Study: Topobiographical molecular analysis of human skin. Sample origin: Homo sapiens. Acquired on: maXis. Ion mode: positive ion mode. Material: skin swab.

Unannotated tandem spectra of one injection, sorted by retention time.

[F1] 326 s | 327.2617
strong (>30%): 327.2642 310.1203 309.2477 303.2866 293.2128 286.2841 285.2798 268.2684 235.2010 226.2196 217.1967 135.1181 119.0872 96.0869

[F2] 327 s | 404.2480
strong (>30%): 237.1479 191.1066
medium (5-30%): 245.1411 238.1512 227.1274 192.1095 173.0939 135.0811
weak (<5%): 371.2406 161.0985 107.0486

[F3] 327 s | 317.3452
strong (>30%): 263.2357 189.1623 150.0652 149.0584 133.0976 105.0340
medium (5-30%): 300.0534 289.1477 235.2432 219.2074 193.0830 155.1426 153.0537 152.0686

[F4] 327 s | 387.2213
strong (>30%): 237.1463 191.1064 173.0955
medium (5-30%): 385.2378 282.2836 238.1501 192.1079 175.1027 147.0810 145.0651 135.0784 131.0509 117.0659 115.0497

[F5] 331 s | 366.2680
strong (>30%): 366.2643
medium (5-30%): 349.2542 348.2538 196.1021
weak (<5%): 341.1303 333.2847 331.2648 322.2392 189.1680 158.0797 157.0914 114.0566 112.0829 107.0841

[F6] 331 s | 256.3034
strong (>30%): 256.3004
medium (5-30%): 239.2030 232.1113 197.1922 177.1688 163.0764 158.1222 149.1312 145.0987 139.1083 135.1159 127.1170 115.1173 95.0879

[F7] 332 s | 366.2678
strong (>30%): 366.2650 348.2522
medium (5-30%): 349.2530 323.1193 305.1085 267.1422 209.1181 109.1015
weak (<5%): 323.2400 306.1142 250.0987 175.1423 175.1107 105.0703

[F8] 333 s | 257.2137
strong (>30%): 212.2086 203.1826 200.2002 191.1820 173.1493 173.1012 163.0758 156.1161 147.1180 135.1182 123.0834 121.1003 107.0861 93.0747

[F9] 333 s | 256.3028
strong (>30%): 254.2451 241.1359 228.9779 220.2155 218.2031 203.1764 168.9284 163.1440 139.1123 137.0920 119.0865 111.1125 97.1031 95.0852

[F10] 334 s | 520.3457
strong (>30%): 184.0739
medium (5-30%): 517.4716 507.5069 501.3129 480.4881 423.2962 375.1716 303.7014 274.1776 263.2365 215.1497 145.1017 125.0001 105.0733

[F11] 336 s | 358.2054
strong (>30%): 191.1068
medium (5-30%): 358.2018 311.1624 281.1478 267.1357 211.0460 192.1090 173.1012 163.0749 162.0978 161.0955 135.0786 118.0776 107.0478

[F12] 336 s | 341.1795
strong (>30%): 325.1408 191.1072
medium (5-30%): 339.2370 209.1198 192.1089 173.0953 163.0743 161.0987 158.0722 145.0622 135.0816 133.0646 107.0477 105.0700

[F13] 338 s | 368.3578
strong (>30%): 368.3530
weak (<5%): 366.2259 325.3437 309.1607 282.2763 263.2343 262.1838 247.1654 207.1847 199.0642 145.0897 139.1106 123.1186 102.0887

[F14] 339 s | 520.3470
strong (>30%): 520.3394
medium (5-30%): 518.2899 517.3902 502.3214 184.0743 175.1107 144.0881 143.1082 124.9998 104.1066
weak (<5%): 251.1322 157.1238 123.0811 108.0573

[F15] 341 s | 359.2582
strong (>30%): 357.3478 296.2961
medium (5-30%): 359.2542 357.2247 356.3453 297.2987 285.1422 163.0734
weak (<5%): 277.2114 199.1794

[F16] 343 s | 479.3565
strong (>30%): 479.3528 296.2936
medium (5-30%): 427.2693 351.2101 298.3006 297.3001 285.1412 263.2249 202.1280 201.1315 183.0951 170.0570 146.1238 114.0702

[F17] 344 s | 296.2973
strong (>30%): 296.2943
medium (5-30%): 275.2560 257.2476 237.2183
weak (<5%): 239.2286 221.1103 218.1980 180.0650 141.0897 140.1137 125.0987 120.0823 97.0992 95.0491

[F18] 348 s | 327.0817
strong (>30%): 327.0787
medium (5-30%): 303.2896 286.2825 285.2781 251.0485 237.2234 226.0810 219.2164 169.0654 168.0570 153.0679 152.0633 105.0713 95.0841

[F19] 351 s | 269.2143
strong (>30%): 223.2050
medium (5-30%): 267.1575 252.2038 251.2056 236.2154 233.1913 224.2096 217.1984 205.1972 183.1393 141.1291 123.1181 121.1010
weak (<5%): 147.1155

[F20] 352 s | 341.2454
strong (>30%): 341.2432 297.3023 296.2954 163.0742 139.0896 138.0886 105.0339
medium (5-30%): 316.1788 192.0859 184.1241 168.1696 167.1090 107.0882 106.0804

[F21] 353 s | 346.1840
strong (>30%): 346.1794
medium (5-30%): 344.3460 330.1437 182.0615 164.0793 163.0766 154.0640 105.0343
weak (<5%): 343.3719 329.2501 327.2526 290.1180 165.0847 111.1167

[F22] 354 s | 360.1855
strong (>30%): 163.0760
medium (5-30%): 164.0788 105.0332

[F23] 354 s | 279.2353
strong (>30%): 209.1538 195.1370 163.1486 151.1447 137.1309 123.1181 109.1015 95.0845
medium (5-30%): 205.1589 163.1151 161.1358 159.1179 127.0744 105.0660

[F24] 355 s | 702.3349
strong (>30%): 365.1366 163.0752
medium (5-30%): 344.1609 343.1553 164.0784 105.0325
weak (<5%): 365.1894

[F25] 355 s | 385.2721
strong (>30%): 383.3661 323.3104 322.3154 196.0959 138.0889
medium (5-30%): 325.2867 315.2711 294.1357 203.1073 198.0951 130.0546 123.0790 111.0791 102.0648

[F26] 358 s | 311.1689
strong (>30%): 161.0960 135.0447
medium (5-30%): 311.1653 309.1645 308.3271 277.2138 247.2109 165.0539 162.1005 153.1249 136.0451 118.0785 107.0516 91.0553

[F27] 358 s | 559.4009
strong (>30%): 291.1924
medium (5-30%): 557.3857 557.3066 556.3912 521.3625 445.2492 441.2477 345.2061 319.1910 293.2070 292.1982 155.0696 145.1042 95.0860

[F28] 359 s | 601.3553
strong (>30%): 333.1452 291.1934
medium (5-30%): 334.1479 293.2100 292.1955 157.1213
weak (<5%): 337.1038 331.2223 161.0972

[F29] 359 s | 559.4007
strong (>30%): 291.1932
medium (5-30%): 557.3801 522.3644 345.2067 333.1702 293.2007 292.1969 261.1484 261.1116 226.1348
weak (<5%): 408.2327 304.1520 117.0666

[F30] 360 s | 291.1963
strong (>30%): 291.1942
medium (5-30%): 255.0988 247.2064 243.1811 233.1941 194.0695 175.0635 161.0630 141.0237 130.9904 117.0710 105.0652 97.0601
weak (<5%): 289.1718

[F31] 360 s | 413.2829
strong (>30%): 413.2776
medium (5-30%): 396.2748 395.2678 281.1414 233.0939 232.0771 226.1110 185.1211 161.1352 151.0800 149.1349 127.9883 125.0970 119.0897

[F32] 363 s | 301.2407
strong (>30%): 283.2285 209.1898 192.1830 191.1802 177.0892 135.1162 121.1011
medium (5-30%): 227.2027 153.1275 149.1343 123.1170 109.1013 105.0328 95.0860

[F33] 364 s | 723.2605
strong (>30%): 381.1090
medium (5-30%): 721.4675 502.1467 427.1064 383.1062 382.1096 366.1529 362.1173
weak (<5%): 689.5651 480.1310 382.2404 365.1375 209.1383 143.0947

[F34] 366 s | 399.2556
strong (>30%): 299.1621 199.0720
medium (5-30%): 399.2529 397.2728 381.2692 361.1985 300.1703 296.2964 296.2432 163.0739 143.0124 119.0345 105.0333 102.1049

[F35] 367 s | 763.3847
strong (>30%): 421.2316
medium (5-30%): 423.2396 422.2350 366.1405 365.1339 321.1454 146.9812

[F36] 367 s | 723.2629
strong (>30%): 381.1084
medium (5-30%): 384.1147 383.1135 382.1115 379.2424

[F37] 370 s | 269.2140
strong (>30%): 251.2001 223.2053 217.1954 125.0599 113.0598
medium (5-30%): 252.2038 234.1914 233.1917 215.1793 207.2124 137.1319 135.0800 109.1015 97.0646

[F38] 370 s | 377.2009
strong (>30%): 297.2391
medium (5-30%): 350.3127 345.2370 337.2053 332.1497 298.2461 257.1414 255.2130 201.1596 173.0908 149.1312 145.0998 127.1058 107.0697

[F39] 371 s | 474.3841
strong (>30%): 474.3782
medium (5-30%): 236.1501
weak (<5%): 472.3094 471.3113 456.3691 455.3478 437.3290 411.1787 387.2478 263.1904 237.1536 211.1664 161.1316 157.1015

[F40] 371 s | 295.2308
strong (>30%): 293.2084 277.2160 151.1129
medium (5-30%): 278.2190 261.2142 260.2055 249.2226 241.1952 231.2100 179.1407 171.1145 167.1477 135.1163 125.0922

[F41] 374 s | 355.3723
strong (>30%): 355.3683
medium (5-30%): 339.3443 338.3362 338.2355 333.1540 325.3319 324.3253 234.1360 222.0870 198.1201 161.1062 109.0995 107.0697 104.0527

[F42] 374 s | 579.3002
strong (>30%): 301.1412
medium (5-30%): 577.3344 576.2881 345.1977 337.2062 319.1963 309.1654 305.2080 302.1443 293.2010 267.1259
weak (<5%): 355.2118 181.1230 155.1067

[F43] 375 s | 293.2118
strong (>30%): 293.2082
medium (5-30%): 291.1898 277.2162 273.2092 260.1373 259.2072 247.0937 231.2128 219.2165 175.1134 155.0919 149.1350 147.1229 111.1209

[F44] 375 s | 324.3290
strong (>30%): 324.3276
medium (5-30%): 322.1352 305.2542 304.1891 291.2371 285.2750 229.1886 204.1768 203.1875 175.1134 161.0936 121.1009 109.1006 98.9831

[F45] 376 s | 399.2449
strong (>30%): 319.2858 151.0962
medium (5-30%): 320.2828 257.2470 213.2230 201.1259 169.1968 152.1014 150.9456 135.0882 133.0865 124.9921 107.0725 106.0415

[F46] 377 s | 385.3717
strong (>30%): 324.3260
medium (5-30%): 383.2025 325.3283
weak (<5%): 326.3305

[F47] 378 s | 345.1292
strong (>30%): 163.0739 161.0950 135.0437 105.0323
medium (5-30%): 343.2245 267.2351 217.1954 216.1014 164.0773 162.0986 146.0697 136.0519 118.0819 95.0840

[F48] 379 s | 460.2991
strong (>30%): 363.3105
medium (5-30%): 380.3366 364.3103 195.1211 177.1112 133.0883
weak (<5%): 458.2839 365.3251 273.1843 257.2428 255.1431

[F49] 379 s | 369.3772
strong (>30%): 324.3265
medium (5-30%): 326.3325 325.3289

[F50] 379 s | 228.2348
strong (>30%): 228.2324
medium (5-30%): 215.1090 181.9524 163.9416 151.0311 123.0790
weak (<5%): 185.1048 173.1379 169.1016 153.1263 145.9322 135.1182 135.0628 131.9821

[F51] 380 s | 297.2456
strong (>30%): 297.2425 279.2303 277.2145 197.1527 169.1212
medium (5-30%): 280.2361 261.2203 257.2450 209.1544 155.1411 136.1217 127.1111 123.1168 121.1042

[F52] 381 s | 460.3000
strong (>30%): 364.3160 363.3109
medium (5-30%): 458.3392 458.2950 445.3037 421.3516 365.3120 329.6579 277.1519 249.1921 213.2236 195.1208 189.1051 116.0642

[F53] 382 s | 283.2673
strong (>30%): 263.2306 261.2415 248.2482 247.2356 227.1794 209.1958 149.1409 141.1322 139.1200 137.0920 119.0843 117.0752 115.0756 92.0246

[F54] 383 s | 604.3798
strong (>30%): 602.2098 597.8490 506.3101 374.2750 365.1340 319.2225 312.2353 298.1866 283.2632 278.1258 265.2522 255.2543 141.0921 135.1159

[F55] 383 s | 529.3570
strong (>30%): 529.3500 527.3394 283.2618
medium (5-30%): 471.3108 453.3021 387.2506 369.2302 305.2097 301.1429 228.2046 227.2021 209.1890 191.1831 165.0899

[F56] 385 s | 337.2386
strong (>30%): 337.2367
medium (5-30%): 303.2256 301.0983 249.1828 239.1274 227.0447 225.1255 203.1781 193.0845 192.0750 168.9802 159.1239 151.9414 133.0876

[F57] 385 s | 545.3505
strong (>30%): 545.3445
medium (5-30%): 543.3337 529.3726 469.2900 403.2431 388.2494 343.2228 317.1591 303.1917 262.1487 247.2018 245.1558 217.1183 133.0863

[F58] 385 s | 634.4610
strong (>30%): 634.4540 617.4276 337.2345 319.2238
medium (5-30%): 618.4275 341.2018 338.2409 337.1029 334.2293 328.2264 321.2309 320.2266 247.2028 133.0870

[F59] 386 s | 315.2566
strong (>30%): 297.2415 251.2370 223.2055 205.1956
medium (5-30%): 252.2428 206.1984 155.1411 149.1325 149.0621 135.1173 125.0949 123.1177 121.1028 111.0807

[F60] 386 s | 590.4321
strong (>30%): 590.4290 573.3987
medium (5-30%): 588.3812 574.4045 447.2651 297.2477 297.1555 281.2456 273.2239 251.2313 177.1117 149.0997 147.0843 133.0876
